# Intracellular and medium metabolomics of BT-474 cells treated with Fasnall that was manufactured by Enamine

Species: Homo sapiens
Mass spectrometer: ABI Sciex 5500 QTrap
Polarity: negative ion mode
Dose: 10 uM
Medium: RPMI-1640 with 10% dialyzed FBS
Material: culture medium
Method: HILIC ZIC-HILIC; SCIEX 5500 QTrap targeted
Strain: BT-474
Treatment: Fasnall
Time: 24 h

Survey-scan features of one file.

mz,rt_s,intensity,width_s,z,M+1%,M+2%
78.960,314,5.0e2,5,-,-,-
408.011,317,2.0e2,5,-,-,-
78.960,332,7.2e2,5,-,-,-
79.957,333,1.0e3,6,-,-,-
78.960,338,4.1e2,9,-,-,-
78.960,343,5.9e2,9,-,-,-
78.960,351,5.0e2,5,-,-,-
78.960,362,8.2e2,5,-,-,-
88.040,377,2.5e5,3,-,-,-
88.040,381,4.1e5,6,-,-,-
78.960,382,7.2e2,4,-,-,-
128.035,383,2.9e6,8,-,-,-
102.056,384,8.0e6,9,-,-,-
79.957,387,1.2e6,9,-,-,-
115.004,396,1.1e6,6,-,-,-
78.960,396,5.1e2,19,-,-,-
88.040,397,4.2e6,8,-,-,-
88.040,400,4.1e6,8,-,-,-
87.009,403,4.8e3,16,-,-,-
74.007,403,1.9e3,7,-,-,-
71.014,404,7.1e4,4,-,-,-
99.009,413,7.6e3,11,-,-,-
73.033,415,5.8e4,10,-,-,-
120.012,433,3.2e6,11,-,-,-
74.007,433,9.9e5,11,-,-,-
115.004,441,8.0e4,3,-,-,-
78.960,446,1.5e3,11,-,-,-
115.004,448,3.8e5,11,-,-,-
71.014,448,1.5e5,12,-,-,-
78.960,471,8.6e2,5,-,-,-
71.014,493,5.5e4,29,-,-,-
111.009,495,3.2e4,52,-,-,-
99.009,497,2.3e3,23,-,-,-
173.009,498,3.3e3,43,-,-,-
111.009,519,3.5e4,44,-,-,-
173.009,700,3.5e3,256,-,-,-
131.083,773,4.4e6,18,-,-,-
156.078,773,2.9e5,17,-,-,-
